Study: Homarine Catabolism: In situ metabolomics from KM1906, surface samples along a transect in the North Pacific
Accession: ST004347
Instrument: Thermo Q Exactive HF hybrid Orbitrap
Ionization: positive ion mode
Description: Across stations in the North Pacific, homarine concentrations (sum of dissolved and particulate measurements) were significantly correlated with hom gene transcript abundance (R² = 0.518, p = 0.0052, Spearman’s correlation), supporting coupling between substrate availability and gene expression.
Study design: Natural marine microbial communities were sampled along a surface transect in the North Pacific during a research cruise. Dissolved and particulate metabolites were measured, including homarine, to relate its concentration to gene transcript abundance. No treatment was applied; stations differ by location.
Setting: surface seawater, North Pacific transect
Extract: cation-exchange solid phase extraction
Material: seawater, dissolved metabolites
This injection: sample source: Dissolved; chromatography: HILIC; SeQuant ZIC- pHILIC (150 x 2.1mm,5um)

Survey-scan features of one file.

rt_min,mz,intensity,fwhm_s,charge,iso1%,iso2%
1.88,324.167,8.2e4,10,-,-,-
1.88,140.107,7.3e4,37,-,-,-
1.88,171.138,7.1e4,7,-,-,-
1.88,133.084,7.1e4,9,-,-,-
1.88,290.196,7.0e4,13,-,-,-
1.88,300.169,6.3e4,12,-,-,-
1.88,136.076,6.2e4,18,-,-,-
1.88,172.076,5.6e4,5,-,-,-
1.88,301.178,4.7e4,8,-,-,-
1.88,127.076,4.6e4,16,-,-,-
1.88,230.231,4.4e4,11,-,-,-
1.88,303.191,4.2e4,12,-,-,-
1.88,129.102,4.1e4,56,-,-,-
1.88,166.123,4.0e4,12,-,-,-
1.88,139.018,3.9e4,21,-,-,-
1.88,267.180,3.5e4,12,-,-,-
1.88,185.129,3.3e4,4,-,-,-
1.88,276.182,2.8e4,7,-,-,-
1.89,229.191,6.0e4,11,-,-,-
1.89,195.092,5.2e4,8,-,-,-
1.89,103.076,3.8e4,10,-,-,-
1.89,180.139,3.7e4,5,-,-,-
1.89,314.181,3.1e4,7,-,-,-
1.91,162.091,7.5e4,10,-,-,-
1.91,133.086,7.4e4,8,-,-,-
1.91,121.101,7.1e4,25,-,-,-
1.91,285.180,5.6e4,12,-,-,-
1.91,150.113,3.0e4,5,-,-,-
1.91,187.133,3.0e4,5,-,-,-
1.91,88.096,2.4e4,101,-,-,-
1.91,138.055,2.3e4,6,-,-,-
1.92,125.036,7.2e4,5,-,-,-
1.92,152.107,4.4e4,15,-,-,-
1.92,144.081,3.5e4,14,-,-,-
1.92,192.102,3.5e4,18,-,-,-
1.92,204.160,3.2e4,6,-,-,-
1.92,283.167,2.8e4,7,-,-,-
1.94,298.157,7.6e4,12,-,-,-
1.94,116.071,7.3e4,8,-,-,-
1.94,121.029,6.5e4,7,-,-,-
1.94,196.133,3.4e4,17,-,-,-
1.94,298.202,2.8e4,6,-,-,-
1.94,388.212,2.8e4,12,-,-,-
1.94,69.045,2.7e4,11,-,-,-
1.94,447.268,2.5e4,9,-,-,-
1.94,709.515,2.0e4,10,-,-,-
1.95,211.144,4.4e4,23,-,-,-
1.95,384.359,3.6e4,26,-,-,-
1.95,243.055,3.5e4,94,-,-,-
1.95,227.487,2.2e4,8,-,-,-
1.95,187.126,1.8e4,15,-,-,-
1.97,125.096,8.0e4,26,-,-,-
1.97,168.066,3.6e4,6,-,-,-
1.97,209.138,3.6e4,5,-,-,-
1.97,138.066,3.5e4,46,-,-,-
1.97,192.160,3.5e4,8,-,-,-
1.97,199.144,3.1e4,20,-,-,-
1.97,318.180,2.9e4,16,-,-,-
1.97,88.051,2.9e4,20,-,-,-
1.97,248.128,2.6e4,7,-,-,-
1.97,396.916,2.6e4,6,-,-,-
1.97,183.149,2.3e4,72,-,-,-
1.97,111.067,2.3e4,10,-,-,-
1.97,255.075,2.1e4,5,-,-,-
1.97,208.154,1.8e4,6,-,-,-
1.98,244.191,7.4e4,13,-,-,-
1.98,121.086,6.0e4,5,-,-,-
1.98,225.110,4.9e4,10,-,-,-
1.98,289.248,4.2e4,11,-,-,-
1.98,192.065,3.3e4,5,-,-,-
1.98,152.095,3.2e4,6,-,-,-
1.98,124.112,2.3e4,7,-,-,-
2.00,150.085,8.1e4,10,-,-,-
2.00,148.076,7.5e4,9,-,-,-
2.00,226.180,6.9e4,20,-,-,-
2.00,149.096,6.3e4,18,-,-,-
2.00,85.065,6.1e4,10,-,-,-
2.00,383.153,3.2e4,6,-,-,-
2.00,105.044,2.7e4,13,-,-,-
2.01,177.112,6.7e4,6,-,-,-
2.01,220.154,4.9e4,8,-,-,-
2.01,123.097,3.8e4,6,-,-,-
2.01,349.222,2.4e4,8,-,-,-
2.01,75.094,2.1e4,21,-,-,-
2.03,246.080,6.2e4,9,-,-,-
2.03,138.085,6.1e4,8,-,-,-
2.03,436.342,3.8e4,25,-,-,-
2.03,153.102,3.0e4,17,-,-,-
2.03,289.176,3.0e4,15,-,-,-
2.03,493.329,2.8e4,17,-,-,-
2.05,178.086,3.6e4,20,-,-,-
2.05,228.232,3.4e4,27,-,-,-
2.05,312.041,2.9e4,21,-,-,-
2.05,172.039,2.6e4,6,-,-,-
2.05,167.111,2.6e4,13,-,-,-
2.05,264.160,2.3e4,12,-,-,-
2.05,116.053,2.1e4,11,-,-,-
2.05,71.069,1.9e4,13,-,-,-
2.05,147.080,1.7e4,4,-,-,-
2.06,214.180,8.3e4,15,-,-,-
2.06,155.070,3.4e4,8,-,-,-
2.06,188.147,2.6e4,8,-,-,-
2.08,343.296,6.1e4,27,-,-,-
2.08,189.113,5.0e4,22,-,-,-
2.08,169.134,5.0e4,17,-,-,-
2.08,250.086,3.8e4,11,-,-,-
2.08,271.167,2.1e4,6,-,-,-
2.08,338.056,1.7e4,6,-,-,-
2.09,127.039,6.1e4,5,-,-,-
2.09,466.982,5.3e4,8,-,-,-
2.09,105.045,4.5e4,16,-,-,-
2.09,536.166,2.8e4,15,-,-,-
2.09,219.048,2.2e4,4,-,-,-
2.09,178.986,2.0e4,11,-,-,-
2.11,513.134,6.4e4,7,-,-,-
2.11,160.133,5.4e4,6,-,-,-
2.11,133.105,3.9e4,60,-,-,-
2.11,453.344,3.2e4,11,-,-,-
2.11,299.149,2.8e4,8,-,-,-
2.11,233.186,2.7e4,5,-,-,-
2.11,273.254,2.5e4,7,-,-,-
2.11,159.030,2.4e4,11,-,-,-
2.11,179.118,1.7e4,4,-,-,-
2.12,435.089,6.7e4,5,-,-,-
2.12,115.089,6.4e4,6,-,-,-
2.12,452.116,6.3e4,5,-,-,-
2.12,240.181,5.8e4,5,-,-,-
2.12,134.071,5.4e4,6,-,-,-
2.12,173.117,5.0e4,14,-,-,-
2.12,264.115,4.8e4,5,-,-,-
2.12,235.075,4.6e4,5,-,-,-
2.12,445.000,3.6e4,5,-,-,-
2.12,218.175,3.5e4,15,-,-,-
2.12,262.144,3.3e4,18,-,-,-
2.12,468.076,2.7e4,4,-,-,-
2.12,438.379,2.1e4,13,-,-,-
2.14,490.058,7.3e4,8,1,24,-
2.14,492.324,6.6e4,121,-,-,-
2.14,244.154,6.5e4,13,-,-,-
2.14,134.060,6.3e4,7,-,-,-
2.14,160.076,4.6e4,11,-,-,-
2.14,440.045,4.0e4,6,-,-,-
2.14,457.072,3.8e4,4,-,-,-
2.14,276.217,3.8e4,14,-,-,-
2.14,288.290,3.5e4,20,-,-,-
2.14,305.170,3.4e4,7,-,-,-
2.14,201.160,3.3e4,9,-,-,-
2.14,110.072,2.5e4,17,-,-,-
2.14,304.175,2.3e4,20,-,-,-
2.14,356.279,2.1e4,6,-,-,-
2.15,142.086,7.5e4,14,-,-,-
2.15,195.065,4.8e4,4,-,-,-
2.15,240.123,4.4e4,12,-,-,-
2.15,342.107,4.0e4,21,-,-,-
2.15,312.229,3.8e4,18,-,-,-
2.15,275.233,2.8e4,5,-,-,-
2.15,340.258,2.5e4,7,-,-,-
2.15,109.076,2.3e4,11,-,-,-
2.15,101.108,2.0e4,8,-,-,-
2.17,113.079,7.9e4,5,-,-,-
2.17,197.097,4.4e4,5,-,-,-
2.17,215.139,3.3e4,9,-,-,-
2.17,244.264,2.9e4,32,-,-,-
2.17,288.113,2.3e4,13,-,-,-
2.17,151.087,2.2e4,22,-,-,-
2.18,181.026,3.6e4,4,-,-,-
2.18,316.164,3.5e4,25,-,-,-
2.18,213.148,2.9e4,21,-,-,-
2.20,463.230,2.6e4,5,-,-,-
2.21,220.010,7.8e4,4,-,-,-
2.21,234.170,7.4e4,7,-,-,-
2.21,122.060,3.8e4,19,-,-,-
2.21,161.071,3.5e4,5,-,-,-
2.21,334.175,2.9e4,14,-,-,-
2.21,193.096,2.7e4,15,-,-,-
2.21,165.139,2.6e4,18,-,-,-
2.23,271.957,8.6e4,5,-,-,-
2.23,226.053,8.3e4,6,-,-,-
2.23,198.055,8.1e4,6,-,-,-
2.23,228.160,7.7e4,6,-,-,-
2.23,198.113,7.4e4,13,-,-,-
2.23,421.093,6.9e4,5,-,-,-
2.23,99.045,6.2e4,6,-,-,-
2.23,226.144,6.0e4,38,-,-,-
2.23,170.154,5.9e4,4,-,-,-
2.23,266.081,5.7e4,6,-,-,-
2.23,137.071,5.6e4,5,-,-,-
2.23,220.097,5.6e4,6,-,-,-
2.23,199.133,5.6e4,4,-,-,-
2.23,170.109,5.3e4,6,-,-,-
2.23,199.097,4.5e4,13,-,-,-
2.23,167.045,4.3e4,6,-,-,-
2.23,124.112,4.1e4,6,-,-,-
2.23,262.201,4.0e4,5,-,-,-
2.23,254.046,4.0e4,6,-,-,-
2.23,165.091,3.8e4,10,-,-,-
2.23,290.196,3.7e4,5,-,-,-
2.23,201.112,3.6e4,8,-,-,-
2.23,171.055,3.5e4,6,-,-,-
2.23,223.971,3.5e4,7,-,-,-
2.23,256.154,3.5e4,6,-,-,-
2.23,238.107,3.2e4,10,-,-,-
2.23,165.102,3.1e4,17,-,-,-
2.23,271.996,3.0e4,8,-,-,-
2.23,140.071,3.0e4,10,-,-,-
2.23,135.081,3.0e4,6,-,-,-
2.23,157.097,2.7e4,75,-,-,-
2.23,227.487,2.4e4,9,-,-,-
2.23,268.155,2.2e4,16,-,-,-
2.24,141.091,8.6e4,5,-,-,-
2.24,187.097,8.3e4,4,-,-,-
2.24,248.164,8.3e4,6,-,-,-
2.24,157.086,8.1e4,4,-,-,-
2.24,204.123,7.7e4,5,-,-,-
2.24,111.044,7.6e4,6,-,-,-
2.24,195.113,7.3e4,11,-,-,-
2.24,139.087,7.3e4,6,-,-,-
2.24,214.144,7.1e4,9,-,-,-
2.24,206.081,6.8e4,5,-,-,-
2.24,212.128,6.7e4,6,-,-,-
2.24,184.097,6.7e4,6,-,-,-
2.24,211.108,6.6e4,6,-,-,-
2.24,133.086,6.5e4,13,-,-,-
2.24,182.118,6.4e4,13,-,-,-
2.24,222.112,6.3e4,18,-,-,-
2.24,224.128,6.2e4,5,-,-,-
2.24,213.123,6.0e4,6,-,-,-
2.24,256.166,6.0e4,6,-,-,-
2.24,216.123,5.9e4,10,-,-,-
2.24,139.075,5.7e4,6,-,-,-
2.24,225.123,5.6e4,6,-,-,-
2.24,242.139,5.4e4,6,-,-,-
2.24,197.129,5.2e4,6,-,-,-
2.24,183.113,5.1e4,13,-,-,-
2.24,264.181,5.0e4,5,-,-,-
2.24,196.097,4.9e4,6,-,-,-
2.24,160.097,4.9e4,6,-,-,-
2.24,181.086,4.8e4,6,-,-,-
2.24,251.139,4.8e4,6,-,-,-
2.24,202.108,4.8e4,6,-,-,-
2.24,181.097,4.7e4,12,-,-,-
2.24,230.970,4.7e4,6,-,-,-
2.24,82.066,4.6e4,8,-,-,-
2.24,210.112,4.6e4,10,-,-,-
2.24,220.154,4.5e4,6,-,-,-
2.24,280.166,4.4e4,4,-,-,-
2.24,237.123,4.4e4,4,-,-,-
2.24,315.158,4.3e4,5,-,-,-
2.24,167.082,4.1e4,9,-,-,-
2.24,272.150,4.1e4,7,-,-,-
2.24,182.081,4.1e4,5,-,-,-
2.24,216.066,4.0e4,9,-,-,-
2.24,159.102,3.9e4,5,-,-,-
2.24,266.139,3.9e4,5,-,-,-
2.24,243.134,3.8e4,8,-,-,-
2.24,213.066,3.7e4,5,-,-,-
2.24,192.102,3.5e4,5,-,-,-
2.24,236.128,3.4e4,8,-,-,-
2.24,267.134,3.4e4,6,-,-,-
2.24,238.144,3.4e4,5,-,-,-
2.24,195.088,3.4e4,72,-,-,-
2.24,223.108,3.3e4,5,-,-,-
2.24,83.050,3.2e4,5,-,-,-
2.24,141.102,3.2e4,18,-,-,-
2.24,196.133,3.2e4,5,-,-,-
2.24,193.134,3.1e4,22,-,-,-
2.24,221.128,3.1e4,9,-,-,-
2.24,316.285,2.9e4,4,-,-,-
2.24,244.118,2.7e4,9,-,-,-
2.24,159.113,2.6e4,7,-,-,-
2.24,258.279,2.5e4,7,-,-,-
2.24,185.129,2.3e4,13,-,-,-
2.26,173.129,8.0e4,9,-,-,-
2.26,280.175,7.9e4,5,-,-,-
2.26,191.084,6.7e4,15,-,-,-
2.26,127.076,4.4e4,4,-,-,-
2.26,158.081,3.9e4,21,-,-,-
2.26,169.097,3.6e4,11,-,-,-
2.26,197.071,3.4e4,16,-,-,-
2.26,125.082,3.4e4,5,-,-,-
2.26,226.107,2.6e4,18,-,-,-
2.26,139.050,2.5e4,17,-,-,-
2.26,147.080,2.4e4,24,-,-,-
2.28,315.301,6.3e4,13,-,-,-
2.28,252.144,4.0e4,6,-,-,-
2.28,173.081,3.9e4,4,-,-,-
2.28,235.118,3.6e4,4,-,-,-
2.28,191.111,3.5e4,24,-,-,-
2.28,154.134,1.8e4,16,-,-,-
2.29,230.248,7.8e4,32,-,-,-
2.29,126.074,2.9e4,15,-,-,-
2.31,141.113,8.6e4,7,-,-,-
2.31,148.039,1.7e4,9,-,-,-
2.34,120.056,8.4e4,11,-,-,-
2.34,278.903,3.4e4,26,-,-,-
2.34,212.033,2.9e4,25,-,-,-
2.34,106.066,2.9e4,24,-,-,-
2.34,162.985,2.0e4,27,-,-,-
2.34,171.065,1.8e4,14,-,-,-
2.34,142.004,1.7e4,11,-,-,-
2.34,127.112,1.5e4,9,-,-,-
2.36,250.051,3.4e4,18,-,-,-
2.36,96.056,3.3e4,22,-,-,-
2.36,144.081,2.5e4,27,-,-,-
2.36,75.094,2.3e4,190,-,-,-
2.36,256.059,2.3e4,26,-,-,-
2.36,104.107,1.9e4,11,-,-,-
2.36,184.108,1.9e4,8,-,-,-
2.37,139.018,5.5e4,41,-,-,-
2.37,235.081,3.4e4,18,-,-,-
2.37,97.992,3.0e4,38,-,-,-
2.37,84.081,2.1e4,16,-,-,-
2.37,148.035,1.9e4,11,-,-,-
2.37,382.877,1.8e4,17,-,-,-
2.39,144.928,3.7e4,17,-,-,-
2.39,60.058,2.2e4,49,-,-,-
2.39,251.223,2.1e4,45,-,-,-
2.39,73.040,1.9e4,5,-,-,-
2.39,384.145,1.7e4,8,-,-,-
2.40,329.280,3.8e4,59,-,-,-
2.40,85.051,3.1e4,12,-,-,-
2.40,183.169,2.1e4,38,-,-,-
2.40,184.038,2.1e4,184,-,-,-
2.40,150.091,2.0e4,10,-,-,-
2.40,140.959,2.0e4,9,-,-,-
2.42,112.051,3.1e4,68,-,-,-
2.42,168.946,2.4e4,13,-,-,-
2.42,203.139,2.0e4,12,-,-,-
2.42,399.891,1.6e4,8,-,-,-
2.43,193.102,1.7e4,7,-,-,-
2.43,124.040,1.6e4,9,-,-,-
2.43,144.077,1.6e4,28,-,-,-
2.45,122.024,4.8e4,28,-,-,-
2.45,156.991,2.8e4,20,-,-,-
2.45,163.050,2.2e4,28,-,-,-
2.45,223.957,2.0e4,8,-,-,-
2.45,227.480,2.0e4,51,-,-,-
2.45,356.279,1.7e4,11,-,-,-
2.45,240.918,1.5e4,11,-,-,-
2.45,428.276,1.5e4,6,-,-,-
2.47,388.212,1.9e4,6,-,-,-
2.47,227.201,1.8e4,11,-,-,-
2.48,478.865,2.3e4,18,-,-,-
2.50,132.965,3.4e4,12,-,-,-
2.50,72.045,3.3e4,22,-,-,-
2.50,208.181,2.7e4,33,-,-,-
2.50,218.936,2.4e4,35,-,-,-
2.50,218.211,1.6e4,7,-,-,-
2.50,183.113,1.4e4,6,-,-,-
2.51,286.117,7.1e4,88,-,-,-
2.51,398.994,6.4e4,24,-,-,-
2.51,360.248,6.1e4,45,-,-,-
2.51,357.968,4.3e4,20,-,-,-
2.51,400.992,3.6e4,15,-,-,-
2.51,105.954,3.6e4,14,-,-,-
2.51,411.989,3.3e4,16,-,-,-
2.51,324.846,2.6e4,8,-,-,-
2.51,456.883,2.4e4,35,-,-,-
2.51,136.112,2.3e4,42,-,-,-
2.51,187.050,2.2e4,23,-,-,-
2.51,195.129,2.2e4,12,-,-,-
2.51,141.038,2.1e4,22,-,-,-
2.51,444.867,2.1e4,10,-,-,-
2.51,219.899,2.1e4,11,-,-,-
2.51,137.107,2.0e4,43,-,-,-
2.51,112.112,1.9e4,28,-,-,-
2.51,234.134,1.9e4,10,-,-,-
2.51,289.249,1.8e4,9,-,-,-
2.51,334.310,1.5e4,21,-,-,-
2.51,322.910,1.5e4,7,-,-,-
2.51,213.094,1.5e4,20,-,-,-
2.51,126.128,1.5e4,34,-,-,-
2.53,103.956,8.5e4,17,-,-,-
2.53,145.979,3.5e4,15,-,-,-
2.53,77.039,2.5e4,41,-,-,-
2.53,123.081,2.3e4,9,-,-,-
2.53,339.088,2.1e4,79,-,-,-
2.53,330.264,1.9e4,24,-,-,-
2.53,192.889,1.8e4,8,-,-,-
2.53,432.239,1.7e4,6,-,-,-
2.55,130.967,7.2e4,15,-,-,-
2.55,242.968,4.4e4,19,-,-,-
2.55,384.978,4.1e4,17,-,-,-
2.55,121.966,3.8e4,13,-,-,-
2.55,382.961,3.3e4,17,-,-,-
2.55,339.921,2.4e4,17,-,-,-
2.55,360.181,2.3e4,26,-,-,-
2.55,128.144,2.2e4,13,-,-,-
2.55,142.004,2.1e4,7,-,-,-
2.55,340.348,2.1e4,89,-,-,-
2.55,71.050,2.0e4,33,-,-,-
2.55,194.887,1.7e4,10,-,-,-
2.55,427.025,1.7e4,8,-,-,-
2.55,420.332,1.6e4,10,-,-,-
2.56,244.002,6.4e4,20,-,-,-
2.56,236.916,3.1e4,13,-,-,-
2.56,109.076,2.5e4,116,-,-,-
2.56,113.071,2.3e4,19,-,-,-
2.56,442.869,2.1e4,12,-,-,-
2.56,126.066,1.9e4,26,-,-,-
